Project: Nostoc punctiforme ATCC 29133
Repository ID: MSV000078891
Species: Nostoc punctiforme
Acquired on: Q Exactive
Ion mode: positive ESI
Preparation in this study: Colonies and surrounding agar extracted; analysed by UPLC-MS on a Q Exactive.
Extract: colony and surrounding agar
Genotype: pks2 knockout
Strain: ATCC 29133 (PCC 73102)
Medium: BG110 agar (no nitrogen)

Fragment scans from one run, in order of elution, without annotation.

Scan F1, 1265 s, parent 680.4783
57.0707:6 198.9732:3 383.1397:14 384.1433:3 439.2019:56 440.2052:16 495.2643:100 496.2676:34 551.3271:12 552.3300:5

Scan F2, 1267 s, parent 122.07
81.0452:4 82.0530:100 83.0608:5 95.0607:3 122.0714:16

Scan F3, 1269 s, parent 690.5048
55.0549:18 57.0706:69 67.0548:48 69.0705:61 71.0861:71 79.0546:9 81.0703:80 83.0860:62 85.1016:48 93.0703:18 95.0859:100 97.1015:47 107.0857:13 109.1013:54 111.1169:17 121.1012:37 123.1167:28 135.1166:31 137.1322:13 149.1323:11 198.9738:46 237.2203:10 239.2365:8 280.2630:16 311.2571:8 313.2727:10 463.2183:15 549.4862:16

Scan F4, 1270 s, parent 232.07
107.0603:2 124.0868:6 148.0864:7 149.0704:3 150.0654:4 189.1129:5 190.0949:3 230.1394:100

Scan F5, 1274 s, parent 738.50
164.0078:100 176.9919:3 198.9738:3 237.2204:6 247.2410:3 265.2515:9 311.2566:3 313.2729:4 413.2050:11 414.2080:2 415.2198:4 428.1786:4 441.2366:11 443.3227:25 459.2454:5 575.5020:70 576.5054:31 577.5172:52 597.4838:68 598.4871:29 599.4991:41 615.4951:3 649.5624:8 662.5947:3 695.4608:2 697.4755:2 736.4714:4 736.6731:3

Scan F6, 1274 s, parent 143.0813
58.0658:4 59.0611:38 60.0450:11 62.9296:2 72.0814:4 83.0608:4 84.0448:9 85.0401:61 85.0763:2 86.0604:3 99.0556:2 99.0919:3 100.0508:2 100.0760:16 100.0866:4 101.0712:100 102.0666:7 102.0745:4 121.9661:22 143.0811:8

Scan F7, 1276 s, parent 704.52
55.0550:19 57.0706:59 67.0548:40 69.0704:54 71.0861:60 79.0547:11 81.0703:73 83.0859:65 85.1016:42 93.0703:15 95.0858:100 96.0893:7 97.1014:36 107.0856:18 109.1013:48 111.1169:9 121.1012:26 123.1167:19 135.1167:26 137.1322:10 149.1320:12 151.1477:7 184.0728:12 282.2780:6 294.2784:18 313.2734:9 563.5020:12 564.5031:6

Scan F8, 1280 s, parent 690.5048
55.0550:19 57.0706:68 67.0548:43 69.0705:57 71.0862:67 79.0547:9 81.0703:79 83.0859:67 85.1016:45 93.0703:17 95.0859:100 97.1015:45 107.0857:14 109.1013:49 111.1169:16 121.1012:36 123.1168:30 135.1166:32 137.1322:13 149.1323:9 198.9740:7 237.2212:10 239.2356:6 280.2625:17 311.2559:7 313.2731:7 549.4862:18 550.4867:7

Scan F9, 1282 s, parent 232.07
82.0655:2 107.0608:3 124.0869:7 125.0709:2 129.0544:2 148.0864:7 150.0659:5 189.1131:5 190.0950:3 230.1394:100 232.0685:3

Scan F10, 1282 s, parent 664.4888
55.0549:9 57.0706:76 67.0548:32 69.0705:36 71.0861:78 73.0290:14 81.0703:65 83.0860:38 85.0650:9 85.1016:53 95.0858:100 97.1015:26 109.1013:45 111.1171:12 121.1011:7 123.1168:21 137.1322:12 139.0259:7 147.1165:8 208.1693:7 211.2055:8 254.2471:12 383.1397:10 439.2014:26 440.2051:9 495.2644:26 496.2690:12 523.4712:13

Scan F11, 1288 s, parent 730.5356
55.0549:26 57.0705:25 67.0548:49 69.0704:76 71.0861:19 79.0546:12 81.0703:81 83.0859:67 85.1016:14 86.0968:10 93.0702:23 95.0858:100 96.0891:7 97.1014:49 107.0857:23 109.1013:53 111.1169:16 121.1011:43 123.1168:17 135.1166:38 137.1322:9 149.1321:20 151.1476:7 163.1477:8 184.0728:73 294.2780:10 308.2939:8 589.5162:10

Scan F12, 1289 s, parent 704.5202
55.0550:17 57.0706:60 67.0548:39 69.0705:50 71.0861:58 79.0546:10 81.0703:70 83.0860:60 85.1016:39 93.0702:17 95.0858:100 96.0891:6 97.1014:35 107.0857:14 109.1013:46 111.1170:8 121.1012:26 123.1168:21 135.1166:25 137.1319:10 149.1323:11 151.1480:6 184.0728:25 239.2369:7 294.2779:13 313.2722:8 563.5021:13 564.5053:7

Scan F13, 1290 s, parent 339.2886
55.0550:31 57.0342:29 57.0706:40 67.0548:31 69.0705:100 70.0738:5 71.0861:32 79.0548:11 81.0703:54 83.0860:80 85.1017:17 93.0702:20 95.0859:68 97.0653:11 97.1014:58 98.1046:5 100.0760:6 107.0857:18 109.1013:34 111.0804:12 111.1170:19 114.0911:6 121.1011:28 123.1165:12 125.0959:7 135.1165:23 149.1323:11 339.2893:10

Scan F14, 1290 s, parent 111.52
78.9994:2 87.0043:37 88.0046:100 89.0023:43 90.0009:3 96.0093:4 97.0097:82 98.0075:46 99.0061:7 106.0150:8 107.0126:3

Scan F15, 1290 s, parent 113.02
71.0609:4 73.0473:31 78.9302:5 88.0046:100 89.0023:99 90.0011:21 91.0575:16 97.0099:92 98.0075:82 106.0146:7 107.0129:8 111.0917:9

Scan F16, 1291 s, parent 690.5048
55.0549:21 57.0706:70 67.0548:46 69.0705:62 71.0861:69 79.0547:10 81.0703:77 83.0860:65 85.1016:46 93.0701:18 95.0858:100 96.0890:7 97.1014:44 107.0856:12 109.1013:49 111.1168:14 121.1011:35 123.1167:27 135.1165:31 137.1322:15 149.1320:13 219.2103:6 237.2202:11 239.2354:7 280.2628:18 311.2555:6 313.2733:8 549.4865:14

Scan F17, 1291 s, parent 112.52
59.0610:3 73.0473:11 79.0041:3 88.0045:94 89.0023:52 90.0013:11 91.0579:4 97.0098:100 98.0074:49 99.0059:4 107.0125:5

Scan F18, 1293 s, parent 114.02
59.0610:3 64.9683:4 65.0773:3 69.0704:4 73.0473:28 74.0606:3 80.0352:4 89.0023:100 90.0012:28 91.0009:7 91.0576:24 98.0076:83 99.0064:29 100.0064:7 107.0126:6

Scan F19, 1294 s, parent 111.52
78.9992:4 87.0044:26 88.0046:100 89.0024:51 90.0010:7 97.0098:98 98.0075:42 99.0059:2 106.0150:3 107.0128:3

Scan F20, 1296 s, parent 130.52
78.9992:4 87.0045:13 88.0046:100 89.0023:3 97.0098:82 98.0072:2 100.0146:4 106.0149:5 111.0204:2 113.9637:3 115.9642:22 116.9722:5

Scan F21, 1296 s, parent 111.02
78.9992:2 87.0043:26 88.0046:100 89.0023:51 96.0094:2 97.0098:47 98.0076:27 109.0755:2

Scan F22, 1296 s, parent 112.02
87.0045:23 88.0046:100 89.0023:47 90.0012:7 96.0097:10 97.0098:100 98.0077:41 99.0059:6 106.0149:6

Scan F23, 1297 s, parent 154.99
70.9916:3 72.9377:5 79.9969:10 89.0023:100 90.0010:23 91.0009:8 98.0075:72 99.0062:18 100.0060:6 100.0141:3 101.0112:52 102.0108:8 103.0106:3 107.0126:3 110.0166:8 112.0180:26 113.0168:8 113.9637:16 114.0165:3 115.9641:14 117.9595:16 118.9674:4 119.9572:3 131.9740:10 133.9744:6 135.9698:12 137.9675:3 140.9751:11

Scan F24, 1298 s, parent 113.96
51.0164:4 71.0297:18 73.0472:23 74.0606:5 89.0023:92 90.0011:17 91.0010:9 91.0575:16 98.0076:100 99.0063:17 100.0064:6 107.0129:10

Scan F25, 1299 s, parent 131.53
78.9995:5 87.0044:21 88.0046:100 89.0023:49 96.0097:3 97.0098:88 98.0075:35 100.0143:4 101.0112:3 106.0149:7 107.0128:4 113.9638:5 115.9641:26 116.9722:6 117.9595:9 118.9676:2

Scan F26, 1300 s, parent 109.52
77.9992:4 86.0068:4 87.0044:85 88.0046:100 96.0096:16 97.0098:89 106.0150:10

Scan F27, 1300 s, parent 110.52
72.9378:3 86.0067:4 87.0044:97 88.0046:100 89.0023:36 96.0095:12 97.0098:85 98.0074:42 106.0149:6

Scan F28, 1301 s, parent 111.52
77.9993:4 87.0045:77 88.0046:100 89.0023:40 90.0011:4 96.0096:12 97.0098:84 98.0075:39 99.0063:8 106.0146:5

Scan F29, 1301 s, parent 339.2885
55.0550:36 57.0342:35 57.0706:43 67.0549:37 69.0705:100 70.0738:6 71.0498:7 71.0861:30 79.0546:9 81.0703:52 83.0859:92 84.0892:5 85.1017:16 93.0702:22 95.0859:73 96.0892:5 97.0650:13 97.1015:59 107.0857:18 109.1013:33 111.0805:9 111.1169:15 121.1012:30 123.1170:9 125.0961:5 135.1165:20 149.1323:12 339.2885:17

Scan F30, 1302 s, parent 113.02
57.9353:4 71.0296:24 73.0473:8 80.0347:6 88.0047:81 89.0023:74 90.0013:9 97.0098:100 98.0076:69 99.0059:10 106.0154:8 107.0125:6

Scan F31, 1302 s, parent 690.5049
55.0550:21 57.0706:66 67.0548:44 69.0705:58 71.0861:72 79.0547:8 81.0703:84 83.0860:64 85.1016:44 93.0702:19 95.0859:100 96.0892:7 97.1015:50 107.0858:14 109.1013:52 111.1169:19 121.1012:35 123.1167:28 135.1166:35 137.1322:16 149.1324:11 237.2207:11 239.2362:7 280.2625:15 311.2564:7 313.2737:9 549.4885:14 550.4894:8

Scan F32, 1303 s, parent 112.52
73.0471:7 88.0046:96 89.0024:56 90.0011:14 91.0577:4 95.9226:3 97.0098:100 98.0073:61 99.0060:4 106.0148:4 107.0129:4

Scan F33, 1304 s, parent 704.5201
55.0550:19 57.0706:59 67.0548:44 69.0705:56 71.0861:63 79.0547:10 81.0703:70 83.0859:63 85.0651:5 85.1016:40 93.0702:18 95.0858:100 96.0889:6 97.1015:40 107.0857:17 109.1013:53 111.1169:11 121.1011:27 123.1168:20 135.1166:27 137.1325:9 149.1322:11 184.0729:30 239.2362:6 294.2784:15 313.2727:9 563.5012:15 564.5040:8

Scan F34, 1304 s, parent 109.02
72.9376:2 77.9992:4 86.0068:8 87.0044:100 88.0044:6 96.0096:21 97.0097:5

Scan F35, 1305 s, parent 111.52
77.9995:3 87.0044:100 88.0046:100 89.0022:43 90.0010:4 96.0097:19 97.0098:85 98.0075:37 99.0060:4 106.0150:4 107.0127:6

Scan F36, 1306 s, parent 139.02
56.9655:13 57.9354:9 74.0969:15 98.0716:2 98.9614:2 98.9844:66 113.9643:7 114.0889:2 116.0250:2 116.9719:100 122.0005:3 122.0711:5 131.9743:2

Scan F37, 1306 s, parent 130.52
77.9992:3 78.9992:4 87.0044:43 88.0046:100 89.0022:3 96.0097:6 97.0098:82 98.0073:3 100.0146:5 106.0149:6 111.0203:3 113.9637:10 115.9641:20 116.9721:4

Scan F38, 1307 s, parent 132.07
78.9990:3 87.0044:32 88.0046:100 89.0023:47 90.0010:6 96.0096:5 97.0098:80 98.0075:39 99.0062:5 100.0144:5 101.0113:3 106.0150:6 107.0126:4 111.0203:2 113.9637:9 115.9641:22 116.9721:5 117.9595:9 118.9676:2

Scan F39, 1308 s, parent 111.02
72.9378:2 77.9990:3 87.0044:100 88.0046:83 89.0023:41 96.0096:15 97.0098:77 98.0075:41 106.0153:3 107.0122:3

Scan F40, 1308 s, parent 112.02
87.0044:80 88.0046:93 89.0024:65 96.0096:23 97.0098:100 98.0075:57 106.0148:6 107.0132:4

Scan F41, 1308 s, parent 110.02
77.9993:2 86.0067:3 87.0044:100 88.0046:90 96.0097:24 97.0098:73 98.0075:3 106.0147:8

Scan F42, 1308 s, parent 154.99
72.9377:35 79.9969:10 80.9959:4 89.0023:95 90.0010:22 90.9480:6 91.0005:8 98.0075:100 99.0062:29 100.0062:9 100.0142:5 101.0113:49 102.0106:8 107.0125:11 109.1013:5 110.0163:18 112.0179:19 112.9669:5 113.0169:4 113.9638:84 115.9642:17 117.9597:16 119.9573:5 131.9742:33 133.9749:4 135.9700:14 137.9676:3 140.9749:12

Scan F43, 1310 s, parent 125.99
81.0148:4 83.0609:5 84.0450:3 84.9602:6 90.0200:3 124.0870:100

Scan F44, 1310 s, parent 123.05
56.9655:35 70.0131:13 79.0183:100 81.0147:3 83.0608:4 88.0235:85 90.0199:2 97.0288:5

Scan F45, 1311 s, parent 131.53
77.9990:3 78.9992:3 87.0044:41 88.0046:100 89.0023:41 96.0096:8 97.0098:84 98.0075:38 100.0145:4 101.0116:3 106.0150:8 107.0126:3 111.0203:2 113.9638:11 115.9642:21 116.9724:5 117.9596:8

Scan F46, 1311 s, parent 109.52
77.9991:5 86.0068:6 87.0044:100 88.0046:76 96.0096:20 97.0098:68 106.0151:5

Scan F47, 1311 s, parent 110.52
77.9991:5 86.0070:4 87.0045:100 88.0046:65 89.0024:26 96.0097:19 97.0098:56 98.0075:22 106.0149:5

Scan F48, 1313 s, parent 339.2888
55.0550:39 57.0342:34 57.0706:39 67.0549:40 69.0705:100 70.0738:6 71.0862:27 79.0548:12 81.0703:53 83.0860:86 84.0892:6 85.0652:4 85.1015:15 93.0702:20 95.0859:75 96.0894:5 97.0651:10 97.1015:58 98.1049:5 107.0857:18 109.1014:31 111.0804:8 111.1169:18 121.1012:28 123.1169:11 135.1168:24 149.1321:11 339.2888:17

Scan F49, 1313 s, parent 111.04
77.9991:3 86.0068:2 87.0044:100 88.0046:75 89.0024:33 96.0095:20 97.0098:69 98.0075:32 106.0150:7 107.0119:3

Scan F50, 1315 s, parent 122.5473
56.9655:33 70.0131:14 79.0183:100 88.0235:84 97.0287:5

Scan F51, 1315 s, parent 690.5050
55.0549:17 57.0706:67 67.0549:52 69.0705:61 71.0862:70 79.0547:11 81.0704:88 83.0860:69 85.1016:47 93.0702:18 95.0859:100 97.1015:43 107.0858:14 109.1014:47 111.1169:20 121.1012:40 123.1168:31 135.1167:32 137.1321:15 149.1322:12 219.2105:7 237.2205:11 280.2628:18 282.2779:7 311.2577:7 313.2729:9 549.4857:19 550.4940:10
